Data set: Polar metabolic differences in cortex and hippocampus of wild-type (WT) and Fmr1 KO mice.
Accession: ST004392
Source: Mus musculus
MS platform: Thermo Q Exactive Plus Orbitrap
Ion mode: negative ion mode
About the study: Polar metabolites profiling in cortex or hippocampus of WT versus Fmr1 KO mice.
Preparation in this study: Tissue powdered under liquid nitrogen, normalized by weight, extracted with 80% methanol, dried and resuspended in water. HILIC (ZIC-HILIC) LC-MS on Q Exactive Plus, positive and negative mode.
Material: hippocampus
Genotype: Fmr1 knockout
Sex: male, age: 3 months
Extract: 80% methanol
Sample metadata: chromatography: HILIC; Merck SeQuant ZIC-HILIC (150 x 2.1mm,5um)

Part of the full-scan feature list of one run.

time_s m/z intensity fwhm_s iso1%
474 228.993 3.2e6 23 -
474 270.946 3.9e5 14 8
475 308.099 1.2e7 13 12
475 617.205 3.6e5 10 26
477 275.054 8.0e5 20 11
477 145.013 5.7e5 6 12
478 191.019 9.6e5 46 8
478 226.012 8.3e5 27 -
478 160.841 5.3e5 21 -
478 162.838 5.0e5 23 -
478 272.944 4.3e5 13 9
478 766.109 4.2e5 29 25
478 85.028 4.0e5 17 -
478 147.029 3.5e5 32 -
478 655.162 1.0e6 9 24
480 118.050 1.2e6 11 -
480 129.018 1.0e6 49 -
480 112.050 5.4e5 17 -
480 382.550 5.0e5 29 27
481 89.023 6.5e6 18 4
481 242.080 1.7e6 17 -
481 263.071 4.2e5 19 11
482 171.005 3.8e6 21 -
482 256.095 1.2e6 20 10
482 197.021 9.1e5 23 5
483 292.072 8.7e5 16 10
484 693.119 2.7e6 17 24
484 346.078 3.3e5 24 -
485 118.050 8.8e5 7 -
485 603.159 8.5e5 14 24
485 102.055 5.0e5 6 -
485 78.958 4.7e5 18 -
485 318.096 1.3e6 20 -
485 424.033 7.2e5 21 16
487 346.056 5.5e7 23 11
487 88.039 3.5e7 7 -
487 195.050 1.7e6 28 7
487 540.054 1.7e6 26 -
487 154.061 1.5e6 14 7
487 166.038 4.2e5 11 -
487 202.071 3.9e5 21 -
487 662.102 1.0e6 26 -
489 387.165 2.6e6 13 12
489 76.969 7.3e5 10 -
489 127.050 4.6e5 4 -
491 208.985 1.5e6 28 8
492 88.039 4.7e7 7 3
492 165.039 8.7e5 17 -
492 129.018 7.7e5 6 -
492 261.132 4.4e5 10 8
494 130.061 1.5e7 17 4
494 128.034 1.7e6 6 -
494 283.114 6.5e5 11 10
494 793.173 4.5e5 17 32
495 142.998 4.3e6 30 6
495 181.028 4.7e5 14 -
497 112.050 3.8e6 21 4
497 94.979 2.0e6 6 -
497 218.066 9.1e5 13 9
497 88.042 3.4e5 10 -
497 130.086 3.3e5 81 -
498 79.956 5.6e5 4 -
498 147.029 5.4e5 13 -
498 298.113 3.7e5 9 14
498 257.078 3.5e5 9 12
498 319.078 6.5e5 10 16
499 88.039 2.8e7 6 -
499 106.040 1.7e6 6 -
499 109.039 9.6e5 10 -
499 87.007 5.6e5 6 -
501 145.061 5.9e7 14 6
501 127.050 6.4e6 14 5
501 231.062 8.0e5 11 9
501 333.050 6.6e5 10 11
501 126.010 4.7e5 6 -
501 472.074 4.2e5 10 -
501 144.066 4.1e5 11 19
501 124.000 3.7e5 8 -
501 101.071 3.3e5 11 -
502 188.056 8.2e6 13 7
502 128.034 4.2e6 11 -
502 146.058 5.0e5 14 -
502 124.010 4.1e5 4 -
502 261.073 3.6e5 10 -
502 471.070 3.1e6 10 -
504 126.002 5.4e6 7 -
504 161.045 2.0e6 16 -
505 89.023 6.7e6 55 -
505 94.979 2.3e6 8 -
505 93.033 1.3e6 6 -
505 121.028 4.1e5 76 -
506 76.969 8.2e5 27 -
506 175.015 5.8e5 7 -
506 131.045 4.0e5 16 -
506 200.056 3.6e5 27 -
508 124.001 1.1e6 11 -
509 79.956 5.5e6 6 -
509 358.046 3.2e6 14 -
509 106.980 4.6e5 13 -
510 359.043 1.2e7 14 14
511 174.016 1.0e6 18 -
511 351.057 9.8e5 10 -
511 149.985 9.1e5 8 -
512 124.006 2.0e8 20 2
512 87.007 3.7e6 10 3
512 112.050 2.3e6 8 -
512 125.006 1.6e6 18 -
512 125.003 7.9e5 20 -
512 624.066 6.3e5 10 17
512 374.037 4.7e5 10 -
512 93.972 4.5e5 16 -
512 71.012 4.1e5 13 -
512 249.022 6.8e6 14 5
514 175.024 1.4e8 14 7
514 300.040 3.9e6 15 9
514 102.055 2.6e6 7 -
514 499.052 2.1e6 10 12
514 271.004 7.8e5 18 6
515 115.002 7.1e6 25 -
515 78.958 1.0e6 7 -
515 124.051 4.8e5 11 -
515 113.023 3.6e5 16 -
516 87.007 3.3e6 8 -
516 145.051 5.6e5 6 -
516 106.980 4.0e5 8 -
518 88.039 3.9e6 11 -
518 123.961 3.4e5 8 -
518 431.091 5.5e6 23 -
519 350.073 1.1e6 16 -
521 432.093 7.5e5 21 -
521 433.086 4.4e5 24 24
522 93.033 1.4e6 8 -
522 225.099 5.6e5 21 -
523 156.029 2.9e6 8 -
523 174.031 1.8e6 18 -
523 112.039 1.8e6 8 -
525 132.029 1.9e6 10 -
525 308.072 1.6e6 21 -
525 272.089 9.5e5 21 -
525 174.016 8.4e5 6 -
525 152.534 4.2e5 21 -
525 174.023 3.4e5 8 -
527 306.077 3.4e7 23 10
528 244.059 4.8e5 24 -
529 102.055 1.1e7 24 5
529 112.039 2.5e6 7 7
529 129.037 7.1e5 24 14
529 134.046 5.6e5 30 -
529 308.081 4.9e5 24 -
529 146.039 4.8e5 10 -
529 146.050 4.7e5 8 -
530 174.040 3.6e8 25 -
530 114.018 7.4e6 24 -
530 214.048 5.0e6 20 5
530 78.958 2.7e6 16 -
530 96.968 1.5e6 20 -
530 148.049 6.4e5 21 -
532 88.039 9.3e6 6 -
532 157.122 1.1e6 20 -
532 104.034 9.0e5 14 -
532 168.027 5.0e5 25 -
533 146.045 6.7e7 23 5
533 128.034 1.2e7 25 -
533 112.039 2.6e6 13 -
533 93.033 1.5e6 10 -
533 182.058 1.2e6 24 -
533 110.984 1.1e6 18 -
533 174.017 7.8e5 11 -
533 174.052 7.1e5 10 -
533 173.965 6.9e5 10 -
533 74.023 4.3e5 14 -
535 130.050 2.5e7 25 6
535 175.043 2.4e7 25 15
535 156.029 4.3e6 20 6
535 115.002 3.7e6 13 -
535 174.032 2.6e6 17 -
535 174.066 4.2e5 6 -
538 174.048 2.4e6 24 -
540 71.012 3.9e5 7 -
541 558.065 4.2e6 21 18
542 133.032 1.3e6 11 -
542 173.964 5.5e5 6 -
542 300.049 4.5e5 18 26
542 89.042 3.5e5 31 -
543 160.060 4.6e5 20 -
543 247.039 3.4e5 17 16
545 132.029 3.3e7 21 -
545 239.115 1.7e6 17 14
545 134.033 3.4e5 17 -
546 426.022 1.0e7 22 11
547 229.011 2.7e6 19 7
547 487.100 7.8e5 19 -
547 106.040 5.1e5 6 -
549 171.006 2.1e6 18 9
549 211.001 3.7e5 16 -
550 112.050 5.7e5 6 -
550 154.011 3.8e5 20 -
551 606.075 9.4e6 20 20
553 273.038 1.0e7 17 8
553 76.969 8.3e5 6 -
553 608.080 5.0e5 20 15
553 73.028 4.8e5 10 -
553 323.029 5.6e6 19 10
553 613.140 1.0e6 22 -
555 274.105 3.8e5 20 -
555 597.075 7.3e5 13 -
556 443.036 1.0e6 14 12
556 106.040 5.8e5 7 -
556 302.534 4.0e5 21 -
557 78.958 1.8e6 10 -
558 493.027 9.9e5 13 -
559 89.023 5.0e6 7 -
559 94.979 2.2e6 23 -
559 168.990 2.0e6 26 4
560 147.029 5.0e6 19 6
560 117.018 4.6e6 17 5
560 338.989 8.6e5 19 -
562 129.018 1.5e6 22 7
562 106.040 7.1e5 7 -
565 78.958 4.2e6 4 -
565 76.969 8.3e5 17 -
568 87.007 3.6e5 6 -
568 361.018 3.5e5 13 13
569 96.968 7.8e6 7 -
569 191.019 7.3e5 26 -
571 94.979 2.0e6 9 -
571 399.010 4.3e5 8 11
572 78.958 2.0e7 10 -
572 347.040 4.9e6 19 11
573 140.011 9.8e6 19 2
573 112.050 4.6e5 6 -
573 101.023 3.6e5 39 -
575 445.017 8.2e5 12 -
576 89.023 5.1e6 7 -
577 229.011 2.6e6 19 -
578 237.988 1.6e6 13 3
578 326.989 5.1e5 16 8
578 239.034 4.8e5 17 -
579 96.968 3.5e7 10 0
579 78.958 2.6e7 6 0
579 94.979 1.9e6 4 -
581 115.002 1.5e6 6 -
581 93.033 1.4e6 46 -
581 121.028 3.3e5 56 -
582 78.958 3.1e7 4 0
582 322.045 7.1e5 22 11
584 158.924 2.0e6 19 -
584 292.924 1.5e6 20 -
585 96.968 4.8e7 10 0
585 194.946 2.0e7 19 0
585 176.935 1.9e7 19 -
585 94.979 1.8e6 6 -
585 216.928 4.9e5 35 -
586 78.958 3.0e7 14 -
586 124.006 6.1e5 16 -
587 414.846 4.4e6 14 5
588 96.965 3.4e5 6 -
589 78.958 2.7e7 6 -
589 512.823 1.5e6 14 6
591 89.023 4.8e6 6 -
591 133.016 5.5e5 6 -
591 221.060 5.4e5 17 6
591 106.040 4.2e5 4 -
591 96.972 3.6e5 9 -
591 71.012 3.5e5 10 -
592 76.969 7.2e5 6 -
592 314.905 3.6e5 26 -
594 96.968 3.2e7 7 -
594 135.017 4.5e5 13 -
595 89.023 4.8e6 6 -
595 333.059 4.4e5 27 -
596 133.013 4.1e7 22 5
596 115.002 5.5e6 20 5
596 445.053 2.6e6 19 12
596 275.022 8.3e5 13 8
598 238.977 4.1e5 16 -
599 96.968 1.8e7 11 -
599 71.012 4.3e5 9 -
601 505.989 2.8e6 23 12
601 266.968 5.7e5 16 -
601 334.880 9.3e5 29 -
602 199.001 3.6e5 17 -
604 289.033 7.0e5 16 8
604 527.957 3.9e5 20 27
604 321.063 1.4e6 11 11
604 320.067 3.5e5 11 -
605 402.995 2.5e6 17 10
605 254.913 1.8e6 11 -
605 560.141 1.5e6 13 22
605 106.040 8.7e5 6 -
605 535.037 7.2e5 13 18
605 76.969 6.7e5 10 -
605 87.007 3.6e5 9 -
605 565.048 1.7e7 14 17
605 236.902 1.7e6 11 -
605 319.044 5.3e5 13 12
607 89.023 4.4e6 10 -
608 179.055 1.3e7 17 6
608 94.979 1.9e6 11 -
608 161.045 1.2e6 19 8
608 174.946 1.2e6 14 -
608 277.033 9.0e5 10 -
608 112.050 4.0e5 20 -
610 473.081 1.0e6 13 18
611 135.029 6.1e6 14 -
611 395.064 8.7e5 13 15
611 401.060 4.7e6 17 13
612 128.034 1.1e6 11 7
614 303.083 2.4e7 26 13
614 285.073 1.4e7 26 13
614 207.014 8.3e5 24 7
615 184.985 3.2e6 29 -
615 443.017 8.0e5 27 16
615 96.008 3.6e5 10 -
619 362.051 8.1e6 20 11
621 89.023 4.2e6 10 -
624 96.008 3.8e5 9 -
625 106.040 6.7e5 9 7
625 535.085 3.4e5 23 -
625 489.077 3.0e6 22 16
625 607.175 6.9e5 19 24
627 241.059 3.5e5 22 8
628 88.039 3.5e5 45 -
628 112.050 3.4e5 14 -
628 563.113 1.1e6 22 21
630 205.035 1.3e6 20 -
630 275.089 3.9e5 16 -
632 76.969 7.2e5 64 -
634 241.012 3.7e5 16 -
637 665.069 4.6e5 22 23
637 471.066 3.6e5 13 19
638 289.068 7.8e5 14 11
638 271.057 5.9e5 13 12
641 259.022 4.0e6 32 7
643 353.004 1.8e6 18 9
644 174.040 8.7e6 6 -
644 175.024 2.3e6 6 -
644 78.958 2.0e6 7 -
644 124.006 1.3e6 6 -
644 146.045 8.7e5 6 -
644 130.050 7.2e5 6 -
644 132.029 3.4e5 6 -
650 78.958 2.0e6 13 -
650 166.974 1.0e6 19 4
650 611.145 6.1e6 19 25
651 236.023 5.5e5 14 7
651 244.952 3.6e5 16 -
652 305.069 1.2e6 18 25
657 96.959 6.2e5 7 -
659 261.073 6.1e5 16 11
660 106.040 1.4e6 15 6
660 107.035 6.6e5 16 -
662 264.952 3.4e5 23 -
663 89.023 3.6e6 13 -
663 294.993 3.8e5 28 -
664 442.017 4.2e6 19 -
666 96.959 1.5e6 9 -
667 94.979 2.1e6 52 -
668 443.021 4.7e5 19 -
669 336.016 4.3e5 20 -
670 193.023 4.5e5 28 10
672 87.007 3.7e5 9 -
673 191.019 2.9e7 28 7
673 111.008 3.8e6 28 -
673 96.959 2.1e6 15 -
673 173.008 8.3e5 25 -
673 129.018 6.0e5 15 -
675 89.023 3.5e6 15 -
679 94.979 2.1e6 23 -
680 138.970 5.4e5 23 -
682 205.035 1.1e6 17 8
682 78.958 6.7e5 20 -
682 107.035 6.5e5 17 -
682 132.056 4.0e5 19 7
682 230.529 7.6e5 19 -
683 106.040 1.6e6 19 6
683 109.039 4.0e5 22 -
684 462.067 1.1e6 17 16
684 604.071 7.3e5 16 19
686 89.023 3.6e6 23 -
704 338.989 3.1e6 19 -
707 320.978 4.3e5 16 -
708 96.968 6.9e5 4 -
710 94.979 1.9e6 12 -
710 107.035 7.2e5 6 -
714 96.968 7.2e5 9 -
715 106.040 1.3e6 6 5
718 89.023 2.8e6 4 -
721 521.984 7.3e5 19 -
723 106.040 5.6e5 7 -
723 129.018 5.2e5 17 6
723 579.028 3.4e5 19 18
724 78.958 5.2e5 28 -
729 106.040 1.2e6 7 -
730 89.023 3.2e6 10 -
731 96.968 5.4e5 6 -
740 106.040 1.2e6 16 5
740 109.039 3.5e5 12 -
746 89.023 2.8e6 6 -
746 96.968 5.2e5 7 -
